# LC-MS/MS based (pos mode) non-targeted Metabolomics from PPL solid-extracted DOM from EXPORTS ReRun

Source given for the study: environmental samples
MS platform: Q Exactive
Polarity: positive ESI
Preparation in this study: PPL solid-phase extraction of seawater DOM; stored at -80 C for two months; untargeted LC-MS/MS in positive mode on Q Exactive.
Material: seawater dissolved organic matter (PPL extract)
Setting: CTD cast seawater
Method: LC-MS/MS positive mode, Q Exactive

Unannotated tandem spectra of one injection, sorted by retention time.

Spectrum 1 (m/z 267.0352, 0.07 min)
high | 73.0474, 91.0579
mid | 101.9815, 120.0394, 224.1990, 227.0210, 229.0023, 252.9831, 265.0198

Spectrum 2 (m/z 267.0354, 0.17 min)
high | 73.0475, 91.0579, 218.1604, 218.1855, 229.0029, 252.9829, 267.0330
mid | 51.0695, 142.1246, 265.0185

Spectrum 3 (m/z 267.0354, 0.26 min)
high | 73.0475, 91.0579, 220.9043, 229.0014, 267.0331
mid | 54.0659, 89.9165, 180.9932, 252.9834, 265.0174

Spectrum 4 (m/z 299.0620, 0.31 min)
high | 299.0612
mid | 283.0295
low | 73.0476, 160.8379, 219.7646, 219.7892, 266.9983, 268.8657, 281.0522

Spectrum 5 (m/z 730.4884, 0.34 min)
high | 74.0970, 183.1623
mid | 147.1856, 185.1593
low | 292.2283, 294.2253, 401.2948, 403.2905

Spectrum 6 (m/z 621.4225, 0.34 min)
high | 74.0970, 183.1623
mid | 185.1592
low | 147.1858

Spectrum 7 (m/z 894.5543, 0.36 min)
high | 74.0971, 183.1623, 185.1591
mid | 147.1858, 401.2942, 403.2900
low | 292.2281, 303.3190, 405.2878, 544.7816

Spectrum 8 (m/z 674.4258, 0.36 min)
high | 74.0971, 183.1625
mid | 147.1856, 185.1585, 223.0109
low | 83.0545, 148.1018, 438.3187, 588.5945

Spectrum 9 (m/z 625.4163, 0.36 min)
high | 74.0970, 185.1595
mid | 147.1853, 183.1622
low | 75.1008, 110.0828, 113.9752, 210.1779

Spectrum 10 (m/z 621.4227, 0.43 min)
high | 74.0970, 183.1623
mid | 147.1855, 185.1594

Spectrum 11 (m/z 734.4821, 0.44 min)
high | 74.0970, 183.1622, 185.1593
mid | 147.1853
low | 75.1003, 184.1663, 294.2237, 303.3259, 476.8086

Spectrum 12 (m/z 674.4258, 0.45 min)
high | 74.0970, 183.1622
mid | 147.1850, 185.1592, 303.3130, 303.3533

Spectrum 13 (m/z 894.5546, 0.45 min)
high | 74.0970, 183.1623
mid | 147.1856, 185.1596, 401.2957, 403.2910
low | 90.0897, 292.2289, 294.2239, 405.2887

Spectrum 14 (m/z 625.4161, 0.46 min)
high | 74.0970, 185.1591
mid | 183.1622
low | 140.1628, 147.1850, 186.1624, 249.8123, 364.3544, 390.1437, 524.2908

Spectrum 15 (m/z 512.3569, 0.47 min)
high | 74.0971, 183.1624, 217.1724
low | 62.9346, 83.0857, 185.1590, 303.3326

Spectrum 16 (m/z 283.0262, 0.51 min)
high | 218.9835
mid | 190.9888, 219.9849, 232.0152, 260.0102
low | 187.0621, 191.9892, 200.9731, 259.9645, 268.9755

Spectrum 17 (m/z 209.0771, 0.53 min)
high | 158.0662, 186.0611
mid | 162.9937, 176.0768, 204.0716
low | 140.0557, 168.0505, 180.9598, 186.0103, 209.0771

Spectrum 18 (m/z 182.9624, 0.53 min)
high | 134.9989, 153.0095, 162.9937
mid | 116.9885, 144.9832, 172.9780
low | 86.9932, 98.9782, 126.9729, 160.0819

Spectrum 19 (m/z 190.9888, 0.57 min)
high | 128.0194
mid | 68.9828, 86.9933, 100.0248, 105.0037, 110.0090, 129.0206, 146.0299, 185.9855, 190.9887

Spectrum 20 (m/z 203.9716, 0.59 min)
high | 128.0192, 180.9601
mid | 86.9932, 146.0300, 198.9258, 198.9700, 198.9925
low | 68.9828, 100.0247, 101.0258

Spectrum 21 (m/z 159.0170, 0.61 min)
high | 117.9907, 136.0010
mid | 58.9540, 99.9803, 154.0113
low | 76.9645, 141.0065, 159.0169

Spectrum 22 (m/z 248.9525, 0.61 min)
high | 96.9222, 128.0193, 202.9206, 220.9314, 225.9364
mid | 80.9484, 82.9453, 130.0167, 243.9480
low | 146.0297

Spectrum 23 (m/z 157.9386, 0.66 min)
high | 64.0164
low | 58.0657, 72.0813, 84.9602, 100.0759, 130.0169

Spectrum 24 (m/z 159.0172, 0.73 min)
high | 117.9907, 136.0011
mid | 58.9540, 99.9803
low | 131.0858, 154.0115, 159.0167

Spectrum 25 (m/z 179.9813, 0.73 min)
high | 82.0143, 100.0247, 118.0351, 179.9811
low | 121.0889, 156.9653, 174.9757

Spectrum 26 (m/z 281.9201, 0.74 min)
high | 64.0164
low | 80.9481, 201.9301, 266.7548

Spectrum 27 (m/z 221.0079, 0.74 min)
high | 100.0248, 179.9812, 197.9918
mid | 82.0144, 118.0352
low | 80.9481, 91.0577, 136.0454, 175.0752, 216.0029

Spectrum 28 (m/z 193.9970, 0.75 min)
high | 82.0143, 100.0248, 118.0352, 179.9812
mid | 74.0971, 96.9956, 188.9915
low | 78.9853, 91.0243, 176.1099

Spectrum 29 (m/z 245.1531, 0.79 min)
high | 74.0970
mid | 128.0196, 198.9261, 216.9362
low | 57.0705, 60.0816, 80.9484, 164.9205, 221.9409, 239.9526

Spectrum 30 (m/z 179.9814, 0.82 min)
high | 82.0144, 100.0248, 118.0352, 179.9812
low | 121.0889, 156.9649, 162.0902, 163.0616, 174.9756

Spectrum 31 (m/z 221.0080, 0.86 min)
high | 100.0248, 179.9812, 197.9918
mid | 82.0143, 118.0351
low | 73.0472, 91.0579, 175.0744, 203.1172, 216.0016

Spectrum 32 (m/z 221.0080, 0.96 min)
high | 100.0248, 179.9810, 197.9917
mid | 73.0474, 82.0143, 91.0578, 118.0351, 203.1178
low | 175.0752, 216.0021

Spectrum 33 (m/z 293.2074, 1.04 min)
high | 74.0970
mid | 57.0705, 275.1022
low | 80.9485, 190.9874, 221.1355, 247.1067, 247.1430, 275.1361, 276.0852

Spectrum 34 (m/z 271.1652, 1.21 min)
high | 271.1670
low | 74.0969, 128.0192, 183.0782, 209.1294, 242.9497, 253.0818, 253.1184, 253.1556, 260.9609

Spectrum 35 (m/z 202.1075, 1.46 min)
high | 83.0497, 84.0450, 98.0605, 110.0606, 128.0709, 140.0706, 142.0870, 202.1060
mid | 86.0605, 111.0445

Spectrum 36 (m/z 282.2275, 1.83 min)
high | 74.0970
low | 57.0706, 190.0854, 208.1329, 218.0809, 222.1482, 236.0905, 250.1068, 264.0866, 264.1226

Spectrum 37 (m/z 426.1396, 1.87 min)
high | 74.0971
mid | 220.0781, 408.1331
low | 57.0706, 125.1413, 154.0863, 182.0826, 186.2366, 326.3767, 348.1105

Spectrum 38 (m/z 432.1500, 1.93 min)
high | 74.0970
mid | 57.0705, 219.1653
low | 64.0168, 104.0503, 219.1901, 303.3436, 363.8592

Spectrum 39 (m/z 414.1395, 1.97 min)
high | 74.0970
mid | 57.0706
low | 194.0820, 285.0119, 289.1030, 303.3351, 333.1007, 342.2424, 360.1107, 378.0846

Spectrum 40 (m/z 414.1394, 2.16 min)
high | 74.0970
mid | 57.0706, 218.9142
low | 113.9035, 214.8772, 217.1771, 303.3465, 322.0865, 351.1067, 361.0892

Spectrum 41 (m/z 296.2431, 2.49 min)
high | 74.0970
mid | 57.0706, 204.1034, 232.0978, 236.1646, 250.1089, 251.1465, 278.1025, 278.1390
low | 278.1747

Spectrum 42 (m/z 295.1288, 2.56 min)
high | 74.0972, 138.0911, 232.0964, 277.1161, 295.1277
mid | 133.1013, 161.0963, 189.0901, 231.1027, 249.1201

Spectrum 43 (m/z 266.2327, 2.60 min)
high | 74.0970
low | 57.0706, 162.0911, 195.0915, 206.0814, 220.0963, 220.1344, 234.1123, 248.0917, 248.1265

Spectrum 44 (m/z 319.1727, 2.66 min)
high | 319.1700
low | 74.0970, 157.1016, 185.0963, 213.0910, 218.8051, 227.1068, 255.1018, 273.1158, 301.1132

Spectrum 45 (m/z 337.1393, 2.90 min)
high | 231.1000, 273.1149, 291.1296, 319.1265, 337.1362
mid | 74.0969, 175.0752, 203.0690, 219.1360, 227.1062

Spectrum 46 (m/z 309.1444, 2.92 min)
high | 74.0970, 175.0749, 189.0908, 263.0920, 263.1393, 291.1312, 309.1431
mid | 131.0852, 159.0811, 203.0694

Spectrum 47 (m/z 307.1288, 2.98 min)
high | 140.0707, 173.0964, 215.1062, 243.1019, 289.1133, 289.1530, 307.1262
mid | 187.1110, 201.0906, 261.1179

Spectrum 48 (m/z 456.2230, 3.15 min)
high | 74.0970
mid | 57.0705
low | 123.0803, 199.0753, 227.1053, 257.0821, 375.1491

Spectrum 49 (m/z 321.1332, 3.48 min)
high | 138.0918, 173.0961, 187.0758, 187.1116, 201.0912, 215.1052, 229.1209, 257.1178, 275.1303, 303.1309

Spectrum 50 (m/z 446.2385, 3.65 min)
high | 74.0970
mid | 57.0706
low | 75.1000, 263.0952, 287.0921, 301.1082, 319.1162, 347.1110, 363.8432, 393.1155

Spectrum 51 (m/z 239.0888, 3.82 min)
high | 239.0880
mid | 133.1011, 147.0797, 179.0694, 193.0854
low | 93.0699, 105.0699, 165.0905, 179.1067, 211.1115

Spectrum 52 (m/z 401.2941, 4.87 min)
high | 74.0971
low | 57.0705, 75.1003, 83.0496, 105.0702, 119.0860, 159.0804, 183.1623, 295.1324, 355.1555

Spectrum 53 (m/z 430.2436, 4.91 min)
high | 74.0970
mid | 57.0705
low | 84.0812, 289.1428, 303.3184, 349.1653

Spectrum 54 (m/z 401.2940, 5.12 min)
high | 74.0970
mid | 183.1624
low | 57.0706, 75.1003, 145.1007, 197.1321, 204.1743, 205.1785, 309.1465, 383.1472

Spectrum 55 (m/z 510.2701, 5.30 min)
high | 74.0970
mid | 57.0706

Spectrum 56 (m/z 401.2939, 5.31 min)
high | 74.0971
mid | 183.1624
low | 57.0706, 119.0860, 185.0961, 249.1268, 303.3313, 309.1491, 337.1411, 355.1528

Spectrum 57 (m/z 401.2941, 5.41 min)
high | 74.0970
mid | 183.1627
low | 143.0855, 173.0956, 204.1739, 205.1783, 295.1327, 309.1483, 337.1420, 355.1508

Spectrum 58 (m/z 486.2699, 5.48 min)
high | 74.0970
mid | 57.0706, 486.2740
low | 107.0856

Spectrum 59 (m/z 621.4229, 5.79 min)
high | 74.0970, 183.1623
mid | 185.1592
low | 57.0707, 93.0700, 147.1857, 277.1042, 303.3221

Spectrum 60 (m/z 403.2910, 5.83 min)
high | 74.0971
mid | 218.0534
low | 147.1855, 157.1009, 183.1621, 195.1167, 297.1494, 339.1596, 357.1693, 385.1637

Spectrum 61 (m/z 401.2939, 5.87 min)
high | 74.0970
mid | 183.1624
low | 57.0705, 147.1856, 185.0957, 225.1275, 281.1536, 295.1323, 309.1112, 355.1490

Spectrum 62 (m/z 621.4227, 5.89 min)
high | 74.0970, 183.1623
mid | 185.1589
low | 75.1003, 147.1854, 303.3298

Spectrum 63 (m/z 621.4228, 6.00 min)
high | 74.0970, 183.1623
mid | 185.1592, 217.7990
low | 57.0707, 147.1858, 303.3208

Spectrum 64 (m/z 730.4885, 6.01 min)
high | 74.0971, 183.1624
mid | 147.1857, 185.1593
low | 57.0706, 218.1378, 218.1644, 292.2290, 294.2258, 403.2905

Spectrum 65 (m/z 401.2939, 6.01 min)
high | 74.0970
mid | 183.1620
low | 57.0706, 147.1856, 171.1169, 209.1320, 237.1290, 309.1858, 337.1417, 383.1436

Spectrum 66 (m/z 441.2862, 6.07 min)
high | 74.0970, 181.0647, 238.1226, 266.1174
mid | 58.0658
low | 57.0706, 218.7980, 351.1700

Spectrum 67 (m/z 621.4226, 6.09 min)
high | 74.0970, 183.1622
mid | 185.1592
low | 147.1855, 303.3483

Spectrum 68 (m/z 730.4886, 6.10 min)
high | 74.0970, 183.1623
mid | 147.1859, 185.1594
low | 217.7804, 217.8065, 292.2274, 303.3394, 401.2961, 403.2917

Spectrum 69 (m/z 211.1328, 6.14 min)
high | 123.0807, 153.0910, 211.1318
mid | 71.0497, 111.0443, 125.0963, 151.1119, 165.1269
low | 95.0854, 193.1214

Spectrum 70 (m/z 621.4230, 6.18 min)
high | 74.0971, 183.1623
mid | 185.1591
low | 57.0706, 147.1855, 303.3308

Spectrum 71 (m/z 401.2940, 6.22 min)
high | 74.0971
mid | 183.1621, 218.2011
low | 57.0705, 75.1001, 157.1006, 161.0952, 249.1261, 303.3349, 337.1816

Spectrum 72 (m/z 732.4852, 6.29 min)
high | 74.0970, 183.1622, 185.1594
mid | 147.1855
low | 57.0706, 184.1668, 292.2261, 294.2242, 357.6653, 405.2876

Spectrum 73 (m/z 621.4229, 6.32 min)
high | 74.0970, 183.1623
mid | 185.1590
low | 147.1856, 195.1140, 303.3340

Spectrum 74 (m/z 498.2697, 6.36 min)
high | 74.0970
mid | 57.0706, 217.9889
low | 303.3301

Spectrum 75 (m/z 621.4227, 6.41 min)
high | 74.0970, 183.1623
mid | 185.1593
low | 57.0704, 147.1854, 219.1197

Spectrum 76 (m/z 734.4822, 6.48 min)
high | 74.0970, 183.1623, 185.1593
mid | 147.1857
low | 75.1001, 144.9084, 303.3196, 336.7521, 447.9837, 619.2568

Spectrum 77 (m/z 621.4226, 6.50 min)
high | 74.0970, 183.1622
mid | 185.1595
low | 147.1855, 219.0589

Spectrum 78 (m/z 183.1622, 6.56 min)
high | 74.0970
mid | 113.9639
low | 57.0706, 72.9376, 81.0700, 131.9747, 155.0853, 155.9744, 159.9689, 168.0927

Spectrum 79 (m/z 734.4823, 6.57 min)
high | 74.0970, 183.1623, 185.1591
mid | 147.1852
low | 61.9930, 75.1003, 294.2261, 480.2121, 575.1486, 703.6747

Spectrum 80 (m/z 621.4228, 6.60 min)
high | 74.0970, 183.1623
mid | 185.1593
low | 57.0705, 147.1857, 219.0450

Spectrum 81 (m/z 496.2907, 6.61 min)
high | 74.0971
mid | 57.0706
low | 85.0278, 303.3249

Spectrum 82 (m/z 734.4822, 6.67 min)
high | 74.0970, 183.1622, 185.1591
mid | 147.1860
low | 57.0707, 75.1005, 294.2262, 403.2883, 684.4910

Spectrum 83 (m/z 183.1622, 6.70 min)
high | 74.0970
mid | 113.9641
low | 57.0707, 72.9376, 123.0805, 131.9740, 155.0854, 155.9743, 159.9687, 168.0932

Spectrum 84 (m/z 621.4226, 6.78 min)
high | 74.0970, 183.1623
mid | 185.1595
low | 147.1858, 303.3216

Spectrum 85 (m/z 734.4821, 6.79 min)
high | 74.0970, 183.1623, 185.1593
mid | 147.1860
low | 75.1007, 184.1641, 219.0408, 219.0672, 294.2258, 303.3209

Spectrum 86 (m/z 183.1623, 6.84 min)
high | 74.0970
mid | 72.9377, 113.9640
low | 57.0706, 95.0858, 131.9744, 155.0852, 155.9744, 159.9689, 168.0932

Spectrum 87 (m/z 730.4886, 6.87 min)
high | 74.0970, 183.1623
mid | 147.1857, 185.1593
low | 218.1850, 292.2273, 294.2256, 403.2920

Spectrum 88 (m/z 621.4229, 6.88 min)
high | 74.0971, 183.1624
mid | 185.1596
low | 147.1856, 303.3291

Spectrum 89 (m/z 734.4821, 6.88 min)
high | 74.0970, 183.1623, 185.1592
mid | 147.1856, 217.8119
low | 57.0706, 57.9299, 184.1649, 294.2251, 303.3290

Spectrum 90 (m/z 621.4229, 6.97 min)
high | 74.0970, 183.1623
mid | 185.1594
low | 147.1856

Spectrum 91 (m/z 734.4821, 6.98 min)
high | 74.0970, 183.1624, 185.1594
mid | 147.1860
low | 57.0705, 75.1004, 184.1658, 294.2233, 303.3246, 519.2220

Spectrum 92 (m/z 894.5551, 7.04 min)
high | 74.0971, 183.1624
mid | 147.1857, 185.1584, 401.2927, 403.2929
low | 292.2298, 294.2237, 303.3218, 340.8579

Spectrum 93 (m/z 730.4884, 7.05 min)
high | 74.0970, 183.1623
mid | 147.1856, 185.1592
low | 292.2290, 294.2271, 401.2955, 403.2920

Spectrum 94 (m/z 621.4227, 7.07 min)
high | 74.0970, 183.1622
mid | 185.1592
low | 57.0706, 147.1856

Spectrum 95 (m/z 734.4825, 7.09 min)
high | 74.0970, 183.1621, 185.1594
mid | 147.1857
low | 75.1002, 184.1655, 294.2237

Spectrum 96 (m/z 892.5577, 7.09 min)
high | 74.0970, 183.1623
mid | 147.1857, 185.1593, 401.2935, 403.2898
low | 292.2294, 303.3052, 303.3405, 478.1958

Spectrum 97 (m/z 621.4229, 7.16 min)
high | 74.0970, 183.1623
mid | 147.1856, 185.1594

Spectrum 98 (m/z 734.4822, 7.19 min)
high | 74.0970, 183.1623, 185.1593
mid | 147.1855
low | 57.0707, 75.1001, 184.1649, 201.1541, 294.2245

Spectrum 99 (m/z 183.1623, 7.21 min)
high | 74.0970
mid | 57.0706, 113.9639
low | 72.9378, 90.9482, 123.0805, 131.9743, 155.9742, 159.9691, 168.0928

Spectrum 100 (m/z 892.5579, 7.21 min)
high | 74.0970, 183.1624
mid | 147.1864, 185.1595, 219.1082, 292.2275, 401.2944, 403.2903
low | 103.9206, 303.3251
